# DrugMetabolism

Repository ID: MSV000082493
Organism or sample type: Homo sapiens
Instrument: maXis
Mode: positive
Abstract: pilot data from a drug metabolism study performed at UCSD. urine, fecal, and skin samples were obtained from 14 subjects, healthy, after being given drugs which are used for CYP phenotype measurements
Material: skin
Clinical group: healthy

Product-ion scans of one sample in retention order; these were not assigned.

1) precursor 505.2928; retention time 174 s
MID: [155.0964	178.1082	265.1617	276.1557	283.1497	291.1186	327.1293	494.2976	502.2405	503.2484]
HIGH: [144.0717	177.1088	188.1040	210.1169	221.1368	232.1293	254.1449	283.1799	505.2877]
TOP: [89.0553	133.0835	166.0889]

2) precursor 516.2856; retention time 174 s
LOW: [89.0556	144.0751	166.0856	178.0968	188.1034	210.1165	226.0775	230.0948	232.1279	233.0777	254.1461	261.1160	279.1558	310.1381	325.1137	415.1476	505.2925	514.2893]
MID: [133.0822	513.2759	513.7766]
TOP: [516.2832]

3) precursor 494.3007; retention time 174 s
MID: [142.0884	151.0385	168.1005	233.0870	235.0917	241.0293	267.1262	449.2684	491.2601	491.7596	492.2663]
HIGH: [102.0638	124.0758	146.0906	155.0980	175.0912	199.1249	221.1376	283.1518]
TOP: [89.0555	133.0836	177.1115]

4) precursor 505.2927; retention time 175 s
MID: [89.0561	105.0302	133.0830	144.0753	177.1115	197.0143	210.1138	211.1697	215.0196	233.0789	249.0418	293.1360	297.1703	299.0602	307.0316	459.1377]
HIGH: [267.0562	285.0625	296.0562	317.0686]
TOP: [295.0496	313.0610]

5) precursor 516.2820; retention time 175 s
MID: [87.0370	89.0546	133.0858	149.0598	175.0971	175.1442	177.1105	199.1293	209.1513	211.0981	233.0795	267.0201	283.0251	302.9906	306.0127	309.1346	315.0176	324.0281	513.2745	513.8000]
HIGH: [211.1701]
TOP: [516.2836]

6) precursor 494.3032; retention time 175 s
MID: [178.9963	197.0100	199.1229	233.0712	283.1530	285.0125	302.1003	305.1248	460.1360]
HIGH: [89.0553	177.1095	283.0247	283.0902	285.0661	286.0747	304.0274	305.0280	319.1051]
TOP: [267.0545	301.0948	303.0311	459.1366]

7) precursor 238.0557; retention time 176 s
LOW: [128.9590	195.9792	201.9881	204.9656	221.1189	221.9918	226.9810]
MID: [81.0299	106.0313	150.0613	182.9730	194.9790	200.9843	211.0940	220.9887	230.9893]
HIGH: [212.9821]
TOP: [105.0296	149.0576]

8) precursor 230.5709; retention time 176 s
LOW: [107.0347	179.9867	202.0135	216.0286]
MID: [106.0326	145.0165	150.0598	181.0361	225.0627]
HIGH: [149.0574	160.9904	163.0251	179.0001	197.0118	207.0517	215.0226]
TOP: [105.0296]

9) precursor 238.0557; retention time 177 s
LOW: [82.0312	95.0828	128.9608	161.0934	170.9940	171.0443	174.9881	180.1487	211.0905	219.1303	231.9695]
MID: [106.0331	150.0603	163.0760	182.9728	194.9715	200.9833	212.9816	230.9963]
HIGH: [220.9868]
TOP: [105.0295	149.0571]

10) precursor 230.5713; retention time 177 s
LOW: [106.0323	118.9984	128.9399	184.0013	189.0094	198.0117	211.1207]
MID: [145.0154	160.9884	165.9895	181.0372	207.0527	211.0832	216.0243	225.0629]
HIGH: [149.0559	150.0600	163.0244	179.0015]
TOP: [105.0297	197.0101	215.0219]

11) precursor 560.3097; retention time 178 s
LOW: [265.0935	327.0525	337.1082]
MID: [80.0492	87.0368	102.0612	166.0908	212.1304	221.1407	243.1488	349.1653	349.2087	353.1091	557.2966	557.8107]
HIGH: [89.0550	155.0957	177.1111	199.1267	351.1755]
TOP: [133.0825	560.3123]

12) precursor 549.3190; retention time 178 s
MID: [188.0973	199.1248	233.0771	234.0866	243.1563	251.1333	323.1527	335.1798	337.2023	339.1406	407.1173	415.0929	427.5241	493.9972	546.2230	546.2991	547.2587	549.3190]
HIGH: [133.0824	232.1306	338.1064]
TOP: [337.1066]

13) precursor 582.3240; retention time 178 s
LOW: [124.0353	175.0945	177.1100	210.1138	254.1430	265.1425	268.0806	335.1853	341.0895	376.2050	556.0844	571.8329	579.1949]
MID: [89.0572	133.0849	155.0970	166.0854	571.3348	579.3193	579.8225	580.3427]
TOP: [582.3243]

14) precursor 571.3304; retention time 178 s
MID: [175.1064	232.1305	237.1280	245.1509	383.1339]
HIGH: [89.0540	155.0974	166.0893	177.1104	184.0716	211.0585	233.0751	254.1439	254.1654	285.0645	327.0772	569.3228	571.3369]
TOP: [133.0835	144.0714	188.1003	365.1387]

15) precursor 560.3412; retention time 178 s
MID: [124.0705	146.0894	155.0984	217.1302	221.1392	233.0731	243.1513	276.1538	279.1547	293.1266	349.1685	368.1815	375.1941	397.1505	403.1568	419.1303]
HIGH: [89.0548	177.1091	199.1264	337.1000	351.1766]
TOP: [133.0845]

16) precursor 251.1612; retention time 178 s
MID: [105.0306	109.0258	123.0374	123.0782	132.1068	140.0186	147.0474	151.1067	156.0585	166.8105	173.9996	179.0804	183.1024	192.0999	193.1007	201.0007	203.0986	212.9811	225.0196	229.0837]
HIGH: [233.1489]
TOP: [251.1613]

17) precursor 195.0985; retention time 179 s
MID: [82.0564	109.9558	113.9575	125.9659	131.9691	134.0194	134.1040	135.0430	137.0909	142.0447	152.0435	154.0953	156.0407	156.1110	158.0711	172.9816	176.1491	177.1237	185.0864	190.9964]
TOP: [195.0990]

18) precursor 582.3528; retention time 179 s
MID: [124.0371	134.0892	267.1212	287.2063	371.1799	505.2961	579.3572]
HIGH: [87.0384	89.0545	102.0634	155.0978	199.1258	243.1511	265.1562	269.0811	421.1565	579.3008	580.3586]
TOP: [133.0843	177.1109	221.1382	268.0807]

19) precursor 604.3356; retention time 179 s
LOW: [89.0544	113.0527	144.0813	188.1005	210.1146	213.0433	254.1485	293.1670	307.1906	334.1792	349.1579	391.2049	459.2790	593.8326	601.2510]
MID: [177.1087	265.1390	335.1890	601.3142	601.8538	602.3558]
TOP: [604.3364]

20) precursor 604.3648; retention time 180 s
MID: [89.0386	102.0645	111.0689	124.0777	201.1139	283.0298	335.1855	337.1095	349.1655	365.1358	391.2121	393.1818	441.2709	602.3605]
HIGH: [89.0564	146.0912	199.1245	210.1142	221.1388	601.3200]
TOP: [133.0823	177.1108]

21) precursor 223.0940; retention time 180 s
LOW: [150.0970	159.9637]
MID: [83.0475	95.0441	99.0725	105.0280	108.0765	109.0244	122.0529	146.0694	154.9574	155.9743	156.0607	165.0769	171.9674	176.1082	194.0755	200.9692	201.0456	205.0813	210.0803]
TOP: [223.0930]

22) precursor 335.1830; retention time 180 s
LOW: [95.0793	134.1012	161.0999	183.1009	201.0052	218.0697	232.1018	250.0422	286.0718]
MID: [137.0635	137.0948	149.0537	182.1129	196.9287	211.0861	236.1400	243.1787	313.0626	316.0803	317.1308	333.1748]
TOP: [335.1814]

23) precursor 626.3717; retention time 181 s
LOW: [124.0762	178.1125	199.1249	221.1353	265.1594	281.1383	283.0306	287.9483	309.1826	413.2009	624.3506]
MID: [89.0565	133.0832	155.0978	177.1101	243.1534	541.0151	622.0370]
HIGH: [624.0314]
TOP: [623.0314]

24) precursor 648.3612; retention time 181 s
LOW: [219.1388	319.1233	331.1508	355.8897	371.1333	407.2263	637.3664]
MID: [133.0825	144.0733	166.0892	232.1309	237.1488	322.1080	335.1873	337.1043	363.1900	365.1393	637.8731	645.8721	646.2105	646.3904]
TOP: [648.3621]

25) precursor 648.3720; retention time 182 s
HIGH: [141.0529	155.0978	168.1030	237.1469	287.1772	323.1739	336.1796	338.1060	351.1709	351.2098	352.2201	381.1183	425.0960	435.2317	502.2823	584.7441	592.2658	645.2454	645.3345]
TOP: [89.0550	133.0833	337.1014]

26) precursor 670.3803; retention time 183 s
MID: [97.0575	106.0448	178.1116	219.1363	221.1387	243.1530	265.1664	269.1152	308.8608	331.2033	365.1484	466.4589	487.0991	666.8360	667.9409	668.3091	668.3997]
HIGH: [89.0558	133.0846	177.1110	199.1269]
TOP: [670.3755]

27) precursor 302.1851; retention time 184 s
LOW: [221.1115	229.0377	229.1411	254.1294	260.9661	281.0411	282.1662	292.1736]
MID: [109.0964	123.0765	164.1437	176.1172	206.1103	265.1156	284.1133	292.0916	294.1236	300.2002	300.2311]
HIGH: [259.2006	302.1863]
TOP: [258.1964]

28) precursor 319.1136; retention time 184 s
MID: [95.0482	95.0836	123.0414	147.0797	191.9784	197.0051	197.0454	204.9756	207.0590	225.0379	230.1300	231.0994	236.0712	245.0631	247.1159	279.1144	300.3360	310.6655	316.3777	317.1359	317.1686]
TOP: [319.1147]

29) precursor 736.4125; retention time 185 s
MID: [151.0807	331.1974	347.2039	454.0813	488.5504	541.3182	610.3061	665.2220	725.4224]
HIGH: [147.1108	166.0898	167.1061	181.0989	207.0952	229.1265	239.1326	265.1600	382.2454	406.0193	733.9362	734.3890]
TOP: [736.4221]

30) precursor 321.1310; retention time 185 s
MID: [82.0695	105.0287	106.0300	121.0960	147.0612	161.0565	167.0804	192.0855	201.0901	218.9900	226.1226	229.0777	247.0782	249.1449	262.3136	283.0810	289.1384	290.1583	305.1593]
HIGH: [319.1149	319.1425]
TOP: [321.1291]

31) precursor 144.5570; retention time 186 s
MID: [88.9861	102.9685	117.0655	120.0250	122.0197]
HIGH: [131.9570]
TOP: [121.9622]

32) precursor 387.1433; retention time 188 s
HIGH: [124.0034	129.0219	178.0476	183.1055	207.1306	231.0659	271.0360	277.0677	292.0733	311.9121	319.0960	335.2180	336.0995	337.1709	351.1199	369.1331	385.1693]
TOP: [95.0810	291.1002	327.0905	337.1078	347.9193]

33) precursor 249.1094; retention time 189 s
LOW: [120.0764	135.1083	151.0722	163.0408	164.0876	178.0884	182.9721	191.0641	194.0714	197.0997	203.0607	212.0882	214.0108	214.0785	217.0089	222.0905	231.1695	233.1201	239.0674	242.1077]
MID: [228.1291]
TOP: [249.1090]

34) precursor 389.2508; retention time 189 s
MID: [95.0441	113.0894	149.0583	172.0560	173.0978	190.0840	213.1145	218.1154	228.0418	233.0804	277.1261	291.1391	296.1438	302.0758	315.0226	329.1772	331.2113	369.1366	375.2040	387.1810	387.6676]
TOP: [389.2498]

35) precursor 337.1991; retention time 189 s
LOW: [99.0779	127.0901	158.0536	169.0483	171.1215	197.0843	198.1294	199.0952	207.0966	257.0677	261.1334	265.1405	274.1941	288.9325	298.0544	303.1532	313.1288	321.1664	329.3654]
MID: [335.2188]
HIGH: [335.1816]
TOP: [337.1993]

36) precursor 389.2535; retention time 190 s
MID: [115.9519	130.0560	167.0671	189.0756	206.1012	210.0761	223.0964	233.0683	258.1177	277.2336	283.1639	286.0840	299.1943	308.6929	311.2422	319.0980	327.9991	344.1223	360.0077	380.1505	387.2330]
TOP: [389.2553]

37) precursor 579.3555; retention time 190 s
HIGH: [163.0364	177.1156	181.0459	190.1225	199.1318	229.0972	233.0795	267.1548	321.1359	337.1147	365.1346	396.0614	420.2223	421.7270	511.4551	549.1052	553.1646	576.3171]
TOP: [155.0949	221.1291	367.1672	577.3315]

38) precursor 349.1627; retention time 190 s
LOW: [83.0458	118.9456	149.0590	179.1044	187.1137	211.0737	217.0447	249.1450	254.0923	280.9540	287.0665	291.8929	296.0774	306.1633	312.1340	314.0494	321.0899	330.2014	333.2205]
MID: [347.1492	347.1835]
TOP: [349.1625]

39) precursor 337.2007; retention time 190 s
LOW: [100.0754	101.0609	107.0703	125.0543	125.0949	151.1117	195.0301	205.1147	206.0900	215.0707	218.0832	218.8446	237.0678	241.1281	255.0647	267.0404	274.1497	295.0454	297.0697	306.2081]
HIGH: [335.1883]
TOP: [337.1988]

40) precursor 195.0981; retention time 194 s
MID: [108.9496	123.1114	133.0258	134.1044	137.1242	149.0551	153.9423	154.9814	169.1010	170.9584	172.0568	172.9671	173.0586	173.0771	176.0781	176.1041	177.0052	177.1277	178.1364	184.0855	185.0836]
TOP: [195.0969]

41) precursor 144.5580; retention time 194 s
MID: [122.0137	122.9680	131.9613]
TOP: [121.9622]

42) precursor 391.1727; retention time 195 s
MID: [85.0241	139.0736	149.0993	171.1004	175.9057	189.0602	209.1164	215.1790	217.1414	244.9116	261.1765	302.1029	303.1197	312.0843	313.0738	333.3515	348.1755	357.1764	375.2295]
HIGH: [373.2243	389.1971]
TOP: [391.1756]

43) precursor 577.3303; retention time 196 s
MID: [205.0914	265.1338	269.0457	349.1218	367.1729	385.2076	415.1761	554.9924]
HIGH: [166.0905	177.1088	317.6744	335.1860	337.1071	338.1200	365.1309	405.1304	421.2648	440.1390	483.4129	505.2785	575.3223]
TOP: [577.3369]

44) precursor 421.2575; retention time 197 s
MID: [175.0849	177.0873	235.1224	235.2083	249.1531	251.1611	255.1720	263.1063	265.0222	283.0369	320.1029	340.9955	348.0889	379.2449	381.1629	383.1471	385.2541	391.6777	419.1758]
HIGH: [419.2775]
TOP: [419.2326	421.2573]

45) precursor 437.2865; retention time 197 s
LOW: [121.0625	149.1043	155.0709	189.0896	209.1565	230.0797	251.1628	289.1371	293.0250	298.1539	321.1770	377.1947	391.2424	393.1060	407.1916	416.2471	417.1912]
MID: [319.1949	349.1215]
HIGH: [435.2335	435.2688]
TOP: [437.2881]

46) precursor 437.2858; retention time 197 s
MID: [167.0695	205.0847	205.1914	253.0768	265.1423	295.1180	297.0654	320.1588	321.1670	359.1367	375.2111	377.1970	378.9781	379.2087	392.0818	399.1062	403.2686	405.1682	421.2783]
TOP: [435.2394	435.2734	437.2873]

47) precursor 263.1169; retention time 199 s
LOW: [95.0903	101.0149	118.9922	125.0480	125.9906	148.9893	155.0237	157.0207	172.9713	194.0594	210.0775	213.0738	227.0925	235.0960	250.1386	251.0223]
MID: [151.0783	164.0796	243.1091	261.0448]
HIGH: [263.1173]
TOP: [261.1091]

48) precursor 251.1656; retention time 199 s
MID: [105.0310	127.1090	148.9246	150.0733	151.0780	153.0948	168.0794	178.0568	185.9824	192.1063	197.0055	201.0744	209.0182	215.0239	222.0997	231.0591	232.1294	233.1093	234.0838	244.0661	249.1428]
TOP: [251.1626]

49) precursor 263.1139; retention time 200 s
LOW: [139.0318	147.0959	173.0931	191.0562	199.0586	209.1155	215.0224	229.1140	229.1590	243.0385	245.1122	255.1346]
MID: [167.0651]
HIGH: [263.1154]
TOP: [261.1091]

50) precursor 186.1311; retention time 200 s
MID: [99.0589	105.0312	107.0475	107.0817	109.1003	110.9489	111.0432	113.0910	123.1132	126.0147	134.9755	151.0260	156.0605	164.1128	167.1068	181.0962	181.9514]
HIGH: [79.0155	127.0911	145.1027	186.1287]
TOP: [163.1126]

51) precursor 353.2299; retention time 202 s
LOW: [145.1117	175.0625	189.0843	195.0943	197.0187	206.1676	209.1187	213.0918	225.0446	229.1038	235.0883	247.1068	271.1353	295.0826	314.0342	330.0534	335.2075	351.1013	351.1781]
MID: [351.1469	351.2132]
TOP: [353.2306]

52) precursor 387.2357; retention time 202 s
MID: [195.0085	196.9507	207.1475	214.1375	227.1304	239.0811	275.0547	315.1944	385.2225]
HIGH: [105.0293	163.0761	181.1239	285.0786	313.0653	329.0271	349.1457	367.1563	387.2309]
TOP: [253.0207	266.0877	267.0930	311.0536]

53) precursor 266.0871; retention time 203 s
LOW: [111.1124]
MID: [106.0338	127.1079	146.9737	164.0758	187.0070	196.9518	200.9832	209.0339	210.9779	212.9827	239.0023	239.1243	241.0138	254.0191	260.1432	266.0883]
HIGH: [163.0726	182.9700	235.0026]
TOP: [105.0295	253.0154]

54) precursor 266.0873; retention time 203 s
LOW: [199.0363	208.0096	213.0366	217.0481	231.1051	263.0814]
MID: [106.0315	127.1033	164.0775	182.9717	194.9689	200.9847	207.0219	212.9819	230.9921	235.0042	251.0209	254.0160	266.0897]
HIGH: [253.0155]
TOP: [105.0295	163.0728]

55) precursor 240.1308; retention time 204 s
MID: [164.0776]
HIGH: [105.0294]
TOP: [163.0733]

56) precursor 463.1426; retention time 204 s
MID: [163.0721	182.9713	196.9523	236.0119	250.9962	251.0196	254.0202	261.1103	271.0255	285.1321	309.0633	313.0572	347.1794	382.0779	415.1669	444.2954	445.0609	461.2515]
HIGH: [293.0410	312.0619]
TOP: [253.0167	311.0565]

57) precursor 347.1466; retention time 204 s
MID: [99.0748	113.0932	119.0789	152.0363	163.0741	173.1209	181.0298	193.1154	205.0126	219.0238	219.1476	223.8215	241.0187	246.1079	258.1078	283.1821	293.2127	309.2044	311.1378	345.1645]
HIGH: [284.0597]
TOP: [347.1467]

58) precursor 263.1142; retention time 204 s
LOW: [139.0688	253.0166]
HIGH: [263.1143]
TOP: [261.1108]

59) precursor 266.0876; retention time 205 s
LOW: [194.9742	205.0160	233.0073	241.0105]
MID: [106.0330	117.0871	164.0747	182.9717	189.0182	196.9474	207.0296	230.9971	251.0023	251.0176	266.0857]
HIGH: [163.0733	200.9857	212.9830	235.0079	254.0205]
TOP: [105.0296	253.0154]

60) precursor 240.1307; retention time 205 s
MID: [117.0874	164.0770]
HIGH: [105.0293]
TOP: [163.0736]
